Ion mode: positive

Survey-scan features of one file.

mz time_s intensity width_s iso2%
170.021 88 1.9e1 4 -
231.103 88 1.3e1 5 -
247.131 88 2.8e1 4 -
673.186 89 5.7e1 3 -
450.994 89 5.0e1 4 -
189.127 89 2.4e1 5 -
148.060 89 1.5e1 7 -
147.031 89 5.1e1 4 -
201.961 89 4.2e1 7 -
322.589 89 3.2e1 6 -
435.987 89 2.7e1 2 -
187.113 89 2.6e1 4 -
514.141 89 1.1e1 3 -
305.582 89 9.1e0 5 -
394.997 90 5.7e1 2 -
442.980 90 3.8e1 3 -
682.932 90 2.4e1 3 -
338.193 90 1.9e1 4 -
643.172 90 1.5e1 3 -
291.963 90 3.0e1 3 -
514.128 90 1.5e1 4 -
263.963 91 4.8e1 3 -
140.010 91 2.0e1 4 -
102.093 92 1.7e1 4 -
256.136 93 2.9e1 4 -
277.043 93 9.1e0 4 -
145.938 94 9.3e0 4 -
187.119 94 8.1e0 3 -
130.051 95 4.8e1 9 -
229.149 95 1.2e1 6 -
170.085 95 2.4e1 6 -
139.002 95 2.0e1 7 -
113.966 96 3.4e1 9 -
128.952 96 2.6e1 5 -
130.972 97 2.5e1 9 -
114.975 97 1.6e1 7 -
152.068 97 1.0e1 3 -
130.012 98 8.1e0 6 -
332.141 98 8.1e0 3 -
158.966 99 4.3e1 9 -
323.087 99 2.2e1 6 -
292.136 99 9.1e0 7 -
128.957 100 2.9e1 12 -
143.957 100 1.9e1 4 -
139.007 100 2.3e1 7 -
514.137 100 2.1e1 4 -
160.111 100 9.1e0 6 -
117.940 101 1.8e1 6 -
104.110 101 1.3e1 6 -
118.946 103 1.0e1 8 -
330.072 104 2.4e1 3 -
643.176 104 2.7e1 5 -
121.065 104 1.7e1 4 -
276.002 105 8.1e0 5 -
385.079 106 1.2e1 4 -
145.934 107 1.4e1 10 -
514.120 108 2.8e1 4 -
185.006 109 1.5e1 5 -
644.179 109 8.1e0 4 -
115.039 110 1.0e1 4 -
169.015 110 1.0e1 4 -
229.158 112 4.4e1 6 -
130.052 113 5.1e1 4 -
119.052 113 4.6e1 3 -
666.075 113 4.5e1 3 -
538.135 113 3.0e1 4 -
361.009 113 1.8e1 4 -
328.164 113 8.4e0 5 -
269.165 113 5.3e1 4 -
152.057 113 4.6e1 4 -
241.156 113 4.1e1 6 -
381.094 114 1.2e1 4 -
145.972 114 1.2e1 3 -
241.159 114 2.8e1 10 -
549.244 115 9.1e0 4 -
112.964 116 1.1e1 3 -
186.957 117 1.4e1 4 -
133.105 118 4.3e1 2 -
262.048 118 8.1e0 3 -
260.166 118 3.2e1 4 -
141.961 119 6.0e1 8 -
137.067 119 1.3e1 4 -
154.999 119 1.2e1 4 -
182.079 119 7.1e0 4 -
130.969 120 2.9e1 11 -
311.125 120 2.0e1 4 -
145.936 121 8.6e0 5 -
116.074 122 2.6e1 5 -
261.060 125 8.1e0 3 -
241.157 125 1.6e1 7 -
130.971 126 3.7e1 5 -
100.509 126 9.1e0 3 -
158.007 126 1.3e1 5 -
111.027 127 1.4e1 4 -
346.113 127 6.0e1 4 -
114.974 128 1.2e1 5 -
112.965 129 1.3e1 7 -
202.953 129 1.0e1 6 -
102.093 129 2.1e1 11 -
158.962 130 5.6e1 5 -
